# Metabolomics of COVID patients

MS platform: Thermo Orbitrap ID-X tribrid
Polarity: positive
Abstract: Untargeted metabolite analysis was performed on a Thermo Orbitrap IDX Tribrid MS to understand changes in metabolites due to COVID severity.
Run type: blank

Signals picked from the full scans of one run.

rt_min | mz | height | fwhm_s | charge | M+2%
6.34 | 84.960 | 1.4e7 | 1 | - | -
6.39 | 84.960 | 1.5e7 | 6 | - | -
6.39 | 116.986 | 7.9e6 | 2 | - | -
6.40 | 134.959 | 8.5e6 | 7 | - | -
6.44 | 118.979 | 6.0e6 | 5 | - | -
6.45 | 84.960 | 1.4e7 | 3 | - | -
6.46 | 116.986 | 7.5e6 | 3 | - | -
6.53 | 84.960 | 1.5e7 | 4 | - | -
6.55 | 134.959 | 8.3e6 | 7 | - | -
6.57 | 134.959 | 8.0e6 | 2 | - | -
6.57 | 116.986 | 8.0e6 | 2 | - | -
6.57 | 84.960 | 1.3e7 | 2 | - | -
6.59 | 134.959 | 8.0e6 | 2 | - | -
6.60 | 84.960 | 1.6e7 | 4 | - | -
6.64 | 84.960 | 1.5e7 | 4 | - | -
6.68 | 116.986 | 8.6e6 | 13 | - | -
6.68 | 134.959 | 8.5e6 | 2 | - | -
6.68 | 118.979 | 6.2e6 | 2 | - | -
6.69 | 118.979 | 6.3e6 | 6 | - | -
6.78 | 84.960 | 1.5e7 | 2 | - | -
6.81 | 134.959 | 8.5e6 | 2 | - | -
6.84 | 84.960 | 1.5e7 | 4 | - | -
6.86 | 134.959 | 8.4e6 | 2 | - | -
6.88 | 118.979 | 6.1e6 | 2 | - | -
6.89 | 116.986 | 8.1e6 | 3 | - | -
6.93 | 84.960 | 1.5e7 | 6 | - | -
6.99 | 134.959 | 8.8e6 | 9 | - | -
7.02 | 84.960 | 1.4e7 | 2 | - | -
7.03 | 84.960 | 1.5e7 | 4 | - | -
7.04 | 116.986 | 8.3e6 | 2 | - | -
7.13 | 84.960 | 1.6e7 | 3 | - | -
7.13 | 118.979 | 6.2e6 | 2 | - | -
7.16 | 136.954 | 3.7e6 | 155 | - | -
7.17 | 84.960 | 1.6e7 | 4 | - | -
7.18 | 118.979 | 7.0e6 | 13 | - | -
7.20 | 84.960 | 1.5e7 | 5 | - | -
7.28 | 84.960 | 1.5e7 | 4 | - | -
7.28 | 118.979 | 6.3e6 | 2 | - | -
7.28 | 166.985 | 3.6e6 | 9 | - | -
7.29 | 84.960 | 1.4e7 | 2 | - | -
7.29 | 134.959 | 8.4e6 | 2 | - | -
7.30 | 84.960 | 1.5e7 | 2 | - | -
7.32 | 84.960 | 1.5e7 | 2 | - | -
7.34 | 84.960 | 1.5e7 | 3 | - | -
7.34 | 134.959 | 9.4e6 | 2 | 1 | 1
7.35 | 116.986 | 8.7e6 | 4 | - | -
7.38 | 84.960 | 1.6e7 | 13 | - | -
7.38 | 118.979 | 7.0e6 | 3 | - | -
7.48 | 136.954 | 3.8e6 | 87 | - | -
7.48 | 166.985 | 3.6e6 | 8 | - | -
7.59 | 84.960 | 1.6e7 | 3 | - | -
7.61 | 118.979 | 7.0e6 | 3 | - | -
7.62 | 84.960 | 1.5e7 | 3 | - | -
7.69 | 229.141 | 9.6e6 | 37 | - | -
7.69 | 84.960 | 1.5e7 | 3 | - | -
7.70 | 109.101 | 9.0e6 | 5 | 1 | -
7.70 | 167.104 | 5.7e6 | 5 | 1 | -
7.72 | 84.960 | 1.5e7 | 2 | - | -
7.73 | 84.960 | 1.5e7 | 2 | - | -
7.76 | 84.960 | 1.6e7 | 2 | - | -
7.76 | 118.979 | 7.1e6 | 2 | - | -
7.78 | 84.960 | 1.6e7 | 2 | - | -
7.80 | 118.979 | 6.2e6 | 3 | - | -
7.81 | 84.960 | 1.5e7 | 2 | - | -
7.83 | 84.960 | 1.5e7 | 6 | - | -
7.91 | 84.960 | 1.5e7 | 2 | - | -
7.91 | 134.959 | 8.6e6 | 3 | - | -
7.91 | 118.979 | 6.9e6 | 3 | - | -
7.93 | 84.960 | 1.6e7 | 2 | - | -
7.98 | 84.960 | 1.5e7 | 3 | - | -
7.99 | 118.979 | 7.2e6 | 6 | - | -
8.02 | 118.979 | 7.0e6 | 2 | 1 | -
8.03 | 84.960 | 1.6e7 | 2 | - | -
8.06 | 84.960 | 1.4e7 | 2 | - | -
8.08 | 84.960 | 1.5e7 | 1 | - | -
8.08 | 166.985 | 3.6e6 | 12 | - | -
8.10 | 84.960 | 1.5e7 | 3 | - | -
8.12 | 118.979 | 7.5e6 | 2 | - | -
8.14 | 118.979 | 6.8e6 | 3 | - | -
8.14 | 84.960 | 1.6e7 | 2 | - | -
8.16 | 84.960 | 1.5e7 | 2 | - | -
8.20 | 118.979 | 6.7e6 | 2 | - | -
8.22 | 84.960 | 1.6e7 | 4 | - | -
8.23 | 118.979 | 7.6e6 | 4 | - | -
8.25 | 134.959 | 9.5e6 | 31 | - | -
8.26 | 166.985 | 3.8e6 | 29 | - | -
8.30 | 118.979 | 7.0e6 | 4 | - | -
8.31 | 116.986 | 8.9e6 | 2 | - | -
8.32 | 84.960 | 1.6e7 | 5 | - | -
8.34 | 84.960 | 1.5e7 | 2 | - | -
8.37 | 84.960 | 1.6e7 | 3 | - | -
8.40 | 84.960 | 1.6e7 | 3 | - | -
8.47 | 134.959 | 9.6e6 | 6 | - | -
8.47 | 118.979 | 7.5e6 | 1 | - | -
8.51 | 118.979 | 7.2e6 | 7 | - | -
8.55 | 84.960 | 1.6e7 | 8 | - | -
8.55 | 134.959 | 9.3e6 | 21 | - | -
8.60 | 84.960 | 1.6e7 | 2 | - | -
8.61 | 118.979 | 7.0e6 | 6 | - | -
8.64 | 84.960 | 1.6e7 | 2 | - | -
8.65 | 118.979 | 6.4e6 | 2 | - | -
8.71 | 84.960 | 1.7e7 | 5 | - | -
8.74 | 118.979 | 7.3e6 | 5 | - | -
8.77 | 163.977 | 1.8e7 | 4 | - | -
8.77 | 84.960 | 1.7e7 | 2 | - | -
8.79 | 84.960 | 1.8e7 | 8 | - | -
8.87 | 84.960 | 1.7e7 | 2 | - | -
8.88 | 134.959 | 8.8e6 | 9 | - | -
8.89 | 116.986 | 1.1e7 | 3 | - | -
8.89 | 118.979 | 6.9e6 | 4 | - | -
8.90 | 84.960 | 1.9e7 | 6 | - | -
8.98 | 84.960 | 1.8e7 | 2 | 1 | -
9.03 | 84.960 | 1.8e7 | 6 | - | -
9.04 | 134.959 | 8.5e6 | 4 | - | -
9.04 | 84.960 | 1.7e7 | 3 | - | -
9.09 | 84.960 | 1.7e7 | 1 | - | -
9.10 | 134.959 | 8.2e6 | 3 | - | -
9.12 | 84.960 | 1.7e7 | 3 | - | -
9.13 | 118.979 | 6.8e6 | 2 | - | -
9.14 | 84.960 | 1.8e7 | 2 | - | -
9.16 | 84.960 | 1.7e7 | 2 | - | -
9.21 | 84.960 | 1.7e7 | 2 | - | -
9.22 | 84.960 | 1.7e7 | 3 | - | -
9.24 | 118.979 | 7.1e6 | 9 | - | -
9.26 | 84.960 | 1.8e7 | 2 | - | -
9.29 | 84.960 | 1.7e7 | 1 | - | -
9.32 | 84.960 | 1.7e7 | 2 | - | -
9.37 | 116.986 | 1.0e7 | 2 | - | -
9.41 | 84.960 | 1.8e7 | 9 | - | -
9.41 | 163.977 | 1.8e7 | 56 | - | -
9.41 | 134.959 | 9.2e6 | 22 | - | -
9.42 | 118.979 | 7.7e6 | 11 | 1 | -
9.43 | 116.986 | 1.1e7 | 3 | - | -
9.48 | 136.954 | 3.6e6 | 68 | 1 | -
9.49 | 84.960 | 1.8e7 | 2 | - | -
9.49 | 166.985 | 3.7e6 | 60 | - | -
9.51 | 84.960 | 1.8e7 | 2 | - | -
9.53 | 84.960 | 1.8e7 | 3 | - | -
9.55 | 116.986 | 1.1e7 | 3 | - | -
9.61 | 84.960 | 1.8e7 | 2 | - | -
9.62 | 84.960 | 1.9e7 | 3 | - | -
9.62 | 116.986 | 1.3e7 | 6 | - | -
9.64 | 116.986 | 1.3e7 | 2 | - | -
9.65 | 84.960 | 1.8e7 | 3 | - | -
9.69 | 84.960 | 1.7e7 | 2 | - | -
9.70 | 116.986 | 1.3e7 | 2 | - | -
9.74 | 84.960 | 1.7e7 | 2 | - | -
9.76 | 116.986 | 1.3e7 | 16 | - | -
9.77 | 84.960 | 1.8e7 | 4 | - | -
9.78 | 118.979 | 4.9e6 | 2 | - | -
9.80 | 101.009 | 3.6e6 | 21 | - | -
9.81 | 200.165 | 4.0e6 | 5 | 1 | -
9.82 | 134.959 | 7.2e6 | 7 | - | -
9.83 | 84.960 | 1.6e7 | 2 | - | -
9.84 | 84.960 | 1.6e7 | 4 | - | -
9.89 | 84.960 | 1.2e7 | 2 | - | -
9.93 | 246.243 | 1.0e7 | 4 | 1 | -
10.06 | 84.960 | 6.8e6 | 2 | - | -
10.08 | 116.986 | 5.8e6 | 2 | - | -
10.11 | 214.180 | 8.3e6 | 3 | 1 | -
10.15 | 274.274 | 5.8e7 | 4 | 1 | 1
10.17 | 230.248 | 5.3e6 | 4 | 1 | -
10.18 | 149.023 | 5.8e6 | 6 | 1 | -
10.18 | 177.055 | 4.0e6 | 3 | 1 | -
10.19 | 245.079 | 5.8e6 | 3 | 1 | -
10.20 | 158.154 | 6.9e7 | 4 | 1 | -
10.20 | 180.136 | 8.6e6 | 4 | 1 | -
10.20 | 255.159 | 8.9e6 | 4 | 1 | -
10.20 | 277.141 | 4.7e6 | 3 | 1 | -
10.23 | 266.173 | 3.6e6 | 3 | - | -
10.24 | 226.180 | 1.3e7 | 4 | - | -
10.24 | 244.191 | 1.1e7 | 4 | 1 | -
10.24 | 243.196 | 7.4e6 | 4 | 1 | 20
10.24 | 211.169 | 5.2e6 | 4 | 1 | -
10.25 | 228.196 | 1.3e8 | 3 | 1 | 1
10.25 | 282.204 | 2.2e7 | 3 | 1 | -
10.25 | 412.321 | 9.9e6 | 4 | 1 | 4
10.25 | 250.178 | 5.1e6 | 4 | 1 | -
10.26 | 302.306 | 8.9e6 | 3 | 1 | -
10.26 | 279.094 | 6.5e6 | 3 | 1 | -
10.26 | 193.159 | 3.6e6 | 4 | 1 | -
10.27 | 84.960 | 6.0e6 | 2 | - | -
10.30 | 116.986 | 4.6e6 | 6 | - | -
10.30 | 332.331 | 4.4e6 | 4 | 1 | -
10.31 | 209.154 | 2.5e7 | 3 | 1 | 2
10.32 | 331.248 | 6.0e6 | 4 | 1 | -
10.34 | 223.169 | 3.5e6 | 4 | 1 | -
10.35 | 237.146 | 4.6e6 | 5 | 1 | 28
10.35 | 317.172 | 3.6e6 | 4 | - | -
10.36 | 295.190 | 6.6e6 | 4 | 1 | -
10.36 | 249.110 | 5.2e6 | 3 | 1 | -
10.36 | 369.245 | 3.8e6 | 22 | - | -
10.37 | 298.347 | 6.2e6 | 5 | 1 | -
10.38 | 183.080 | 1.1e7 | 4 | 1 | -
10.38 | 333.204 | 4.1e6 | 19 | 1 | -
10.38 | 309.204 | 3.6e6 | 14 | - | -
10.39 | 197.154 | 3.6e6 | 14 | 1 | 99
10.40 | 324.363 | 1.2e7 | 5 | 1 | -
10.40 | 199.169 | 3.8e6 | 26 | 1 | -
10.40 | 239.162 | 1.3e7 | 4 | 1 | -
10.40 | 295.227 | 1.2e7 | 24 | - | -
10.41 | 213.185 | 5.2e6 | 20 | 1 | -
10.42 | 172.170 | 1.6e7 | 3 | 1 | -
10.42 | 353.230 | 9.2e6 | 5 | 1 | -
10.42 | 409.238 | 5.6e6 | 21 | - | -
10.42 | 423.254 | 5.1e6 | 15 | - | -
10.42 | 313.237 | 4.6e6 | 20 | - | -
10.42 | 256.227 | 4.1e6 | 4 | 1 | -
10.44 | 213.167 | 4.0e6 | 14 | 1 | -
10.44 | 319.224 | 1.3e7 | 23 | - | -
10.44 | 335.219 | 7.4e6 | 24 | - | -
10.44 | 326.378 | 4.3e6 | 4 | 1 | -
10.44 | 239.201 | 3.6e6 | 26 | - | -
10.45 | 237.185 | 1.2e7 | 3 | 1 | -
10.45 | 227.201 | 6.3e6 | 19 | - | -
10.47 | 195.102 | 6.9e6 | 3 | - | -
10.47 | 381.243 | 3.7e6 | 15 | 1 | 17
10.48 | 359.240 | 1.1e7 | 4 | 1 | -
10.48 | 251.201 | 5.4e6 | 21 | - | -
10.48 | 371.261 | 4.9e6 | 21 | - | -
10.48 | 349.235 | 3.9e6 | 19 | - | -
10.49 | 227.183 | 4.6e6 | 14 | - | -
10.49 | 411.254 | 4.6e6 | 20 | - | -
10.49 | 89.042 | 3.8e6 | 8 | - | -
10.50 | 257.193 | 3.5e6 | 23 | 1 | 68
10.50 | 353.250 | 1.0e7 | 23 | 1 | -
10.50 | 341.251 | 7.8e6 | 17 | - | -
10.51 | 219.174 | 8.9e6 | 3 | 1 | -
10.52 | 393.243 | 1.6e7 | 15 | 1 | -
10.52 | 235.169 | 1.4e7 | 4 | 1 | -
10.52 | 395.259 | 1.4e7 | 20 | 1 | 5
10.52 | 407.259 | 9.0e6 | 13 | 1 | -
10.52 | 337.235 | 8.9e6 | 16 | 1 | -
10.52 | 425.269 | 5.0e6 | 18 | - | -
10.52 | 293.209 | 4.6e6 | 12 | 1 | -
10.52 | 273.206 | 4.1e6 | 3 | 1 | -
10.52 | 281.172 | 3.8e6 | 5 | 1 | -
10.52 | 339.251 | 6.3e6 | 7 | - | -
10.52 | 195.174 | 4.3e6 | 5 | - | -
10.52 | 271.227 | 3.5e6 | 18 | - | -
10.53 | 241.216 | 6.3e6 | 18 | - | -
10.53 | 89.042 | 5.2e6 | 2 | - | -
10.54 | 84.960 | 6.1e6 | 16 | - | -
10.55 | 225.185 | 3.6e6 | 9 | - | -
10.56 | 253.216 | 2.3e7 | 11 | 1 | -
10.56 | 355.266 | 1.8e7 | 30 | 1 | -
10.56 | 89.042 | 6.0e6 | 2 | - | -
10.56 | 299.258 | 4.6e6 | 21 | 1 | -
10.56 | 279.232 | 1.4e7 | 19 | 1 | -
10.56 | 342.290 | 1.0e7 | 93 | - | -
10.56 | 269.211 | 6.6e6 | 23 | 1 | -
10.56 | 365.136 | 5.8e6 | 3 | 1 | -
10.56 | 163.075 | 4.3e6 | 3 | - | -
10.56 | 267.232 | 4.2e6 | 19 | 1 | -
10.57 | 84.960 | 7.0e6 | 4 | - | -
10.58 | 458.324 | 9.6e6 | 4 | 1 | -
10.58 | 421.232 | 6.5e6 | 3 | 1 | -
10.58 | 75.026 | 3.6e6 | 11 | - | -
10.59 | 255.232 | 1.8e7 | 15 | 1 | -
10.59 | 279.159 | 1.4e7 | 4 | 1 | -
10.59 | 399.250 | 9.3e6 | 4 | 1 | -
10.59 | 285.242 | 5.4e6 | 6 | 1 | -
10.60 | 241.198 | 5.0e6 | 18 | - | -
10.60 | 205.086 | 4.0e6 | 4 | 1 | -
10.60 | 301.141 | 1.5e7 | 4 | 1 | -
10.60 | 299.219 | 5.6e6 | 4 | 1 | -
10.60 | 343.245 | 3.9e6 | 4 | 1 | -
10.61 | 149.023 | 2.3e7 | 4 | 1 | -
10.61 | 200.201 | 7.8e6 | 4 | 1 | -
10.61 | 337.256 | 5.6e6 | 26 | - | -
10.61 | 358.285 | 4.2e6 | 33 | - | -
10.61 | 372.347 | 3.7e6 | 7 | 1 | -
10.63 | 409.274 | 1.5e7 | 28 | - | -
10.65 | 425.214 | 3.8e6 | 3 | 1 | -
10.65 | 343.303 | 1.3e7 | 22 | - | -
10.65 | 107.052 | 4.7e6 | 10 | - | -
10.66 | 84.960 | 8.3e6 | 4 | - | -
10.66 | 255.214 | 4.8e6 | 22 | 1 | -
10.67 | 297.243 | 1.7e7 | 29 | - | -
10.67 | 267.268 | 2.5e7 | 21 | 1 | -
10.68 | 341.287 | 5.3e7 | 96 | - | -
10.68 | 361.313 | 5.9e6 | 20 | 1 | -
10.68 | 295.188 | 3.9e6 | 5 | - | -
10.69 | 357.282 | 2.1e7 | 34 | - | -
10.69 | 323.277 | 8.6e6 | 53 | 1 | -
10.69 | 273.206 | 5.8e6 | 6 | 1 | -
10.69 | 379.264 | 2.9e7 | 25 | 1 | -
10.69 | 340.275 | 1.2e7 | 25 | - | -
10.69 | 343.266 | 1.1e7 | 27 | - | -
10.69 | 309.204 | 1.1e7 | 4 | 1 | -
10.69 | 357.261 | 4.9e6 | 4 | 1 | -
10.69 | 111.117 | 4.6e6 | 4 | - | -
10.70 | 116.986 | 6.4e6 | 21 | - | -
10.70 | 199.169 | 5.8e6 | 4 | 1 | -
10.71 | 84.960 | 9.7e6 | 3 | - | -
10.71 | 269.230 | 4.1e6 | 28 | - | -
10.72 | 339.271 | 6.0e7 | 27 | - | -
10.72 | 283.263 | 4.0e7 | 26 | 1 | -
10.72 | 327.271 | 1.4e7 | 28 | - | -
10.72 | 282.251 | 8.3e6 | 31 | - | -
10.72 | 265.253 | 6.1e6 | 22 | - | -
10.72 | 375.329 | 5.9e6 | 17 | 1 | -
10.72 | 107.052 | 5.8e6 | 5 | - | -
10.72 | 225.091 | 3.6e6 | 4 | 1 | -
10.73 | 367.264 | 4.3e6 | 20 | - | -
10.74 | 121.068 | 5.6e6 | 15 | - | -
10.74 | 397.311 | 3.6e6 | 39 | - | -
10.75 | 281.248 | 4.6e7 | 32 | - | -
10.75 | 369.282 | 1.0e7 | 26 | - | -
10.75 | 269.248 | 9.9e6 | 15 | - | -
10.75 | 239.237 | 8.4e6 | 18 | 1 | -
10.75 | 116.986 | 7.0e6 | 3 | - | -
10.75 | 101.009 | 4.3e6 | 35 | - | -
10.75 | 297.261 | 3.9e6 | 45 | - | -
10.75 | 321.240 | 1.1e7 | 21 | 1 | -
10.75 | 313.274 | 6.3e6 | 6 | 1 | -
10.75 | 363.220 | 5.4e6 | 4 | 1 | 6
10.75 | 371.297 | 3.7e6 | 47 | - | -
10.77 | 423.290 | 6.7e6 | 22 | 1 | -
10.77 | 427.245 | 4.1e6 | 6 | 1 | -
10.78 | 393.279 | 2.8e7 | 21 | 1 | -
10.78 | 75.026 | 3.7e6 | 8 | - | -
10.79 | 419.277 | 4.4e6 | 4 | 1 | -
10.79 | 107.052 | 6.0e6 | 7 | - | -
10.81 | 101.009 | 4.8e6 | 4 | - | -
10.83 | 335.256 | 8.5e6 | 30 | - | -
10.85 | 356.306 | 7.8e6 | 111 | - | -
10.85 | 383.295 | 5.0e6 | 32 | 1 | -
10.85 | 352.321 | 4.1e6 | 4 | - | -
10.86 | 101.009 | 5.4e6 | 3 | - | -
10.87 | 381.279 | 1.6e7 | 43 | 1 | 5
10.90 | 305.245 | 1.6e7 | 28 | - | -
10.91 | 397.274 | 7.0e6 | 40 | - | -
10.92 | 411.290 | 8.2e6 | 34 | - | -
10.92 | 101.009 | 6.0e6 | 4 | - | -
10.92 | 429.319 | 5.1e6 | 3 | 1 | -
10.93 | 341.266 | 7.0e6 | 4 | 1 | -
10.93 | 385.292 | 6.2e6 | 4 | 1 | -
10.93 | 226.098 | 4.8e7 | 4 | 1 | 1
10.93 | 323.256 | 4.4e6 | 31 | - | -
10.95 | 315.253 | 2.0e7 | 4 | 1 | -
10.95 | 337.235 | 1.9e7 | 4 | 1 | -
10.96 | 337.271 | 4.0e6 | 26 | - | -
10.98 | 355.303 | 3.8e7 | 113 | - | -
10.98 | 116.986 | 1.7e7 | 12 | - | -
10.98 | 297.279 | 9.5e6 | 19 | 1 | -
11.00 | 101.009 | 7.6e6 | 8 | - | -
11.00 | 87.081 | 3.7e6 | 8 | - | -
11.06 | 116.986 | 2.0e7 | 5 | - | -
11.07 | 256.263 | 1.3e7 | 4 | 1 | -
11.08 | 399.308 | 3.6e6 | 4 | 1 | -
11.08 | 107.052 | 6.7e6 | 4 | - | -
11.08 | 355.282 | 3.7e6 | 4 | 1 | -
11.10 | 84.960 | 2.8e7 | 2 | - | -
11.11 | 326.295 | 2.2e7 | 82 | - | -
11.11 | 379.300 | 1.7e7 | 76 | 1 | -
11.11 | 309.297 | 9.7e6 | 61 | - | -
11.11 | 381.316 | 5.5e6 | 90 | - | -
11.11 | 353.266 | 3.7e6 | 4 | 1 | -
11.12 | 84.960 | 3.0e7 | 17 | - | -
11.12 | 327.289 | 3.9e6 | 76 | - | -
11.12 | 341.323 | 3.7e6 | 59 | - | -
11.14 | 121.068 | 7.1e6 | 18 | 1 | -
11.14 | 325.292 | 1.1e8 | 84 | - | -
11.14 | 116.986 | 2.3e7 | 6 | - | -
11.14 | 89.042 | 1.3e7 | 18 | - | -
11.14 | 327.308 | 6.0e6 | 58 | - | -
11.15 | 84.960 | 3.1e7 | 6 | - | -
11.16 | 87.081 | 4.0e6 | 11 | - | -
11.16 | 367.300 | 7.5e6 | 78 | - | -
11.18 | 121.068 | 6.7e6 | 17 | - | -
11.20 | 325.272 | 4.2e6 | 5 | 1 | -
11.21 | 84.960 | 3.3e7 | 2 | 1 | -
11.21 | 89.042 | 9.1e6 | 3 | - | -
11.23 | 116.986 | 2.3e7 | 16 | - | -
11.23 | 101.009 | 8.4e6 | 22 | - | -
11.24 | 89.042 | 1.1e7 | 3 | - | -
11.27 | 84.960 | 3.1e7 | 4 | - | -
11.27 | 89.042 | 1.0e7 | 3 | - | -
11.27 | 317.121 | 6.1e6 | 37 | - | -
11.31 | 84.960 | 2.7e7 | 3 | - | -
11.34 | 89.042 | 9.7e6 | 5 | - | -
11.36 | 134.959 | 6.3e6 | 36 | - | -
11.37 | 229.141 | 4.7e6 | 32 | 1 | -
11.38 | 107.052 | 5.4e6 | 7 | - | -
11.40 | 84.960 | 2.9e7 | 2 | - | -
11.42 | 84.960 | 2.8e7 | 3 | - | -
11.43 | 89.042 | 9.4e6 | 13 | - | -
11.44 | 107.052 | 5.2e6 | 2 | - | -
11.45 | 101.009 | 7.9e6 | 4 | - | -
11.46 | 366.288 | 4.7e6 | 66 | - | -
11.46 | 84.960 | 2.6e7 | 2 | - | -
11.47 | 116.986 | 1.9e7 | 2 | - | -
11.48 | 84.960 | 2.6e7 | 9 | - | -
11.48 | 121.068 | 5.1e6 | 6 | - | -
11.50 | 116.986 | 1.9e7 | 9 | - | -
11.51 | 365.284 | 2.4e7 | 65 | - | -
11.54 | 395.295 | 1.8e7 | 92 | 1 | 2
11.56 | 107.052 | 4.2e6 | 8 | - | -
11.57 | 121.068 | 4.4e6 | 8 | - | -
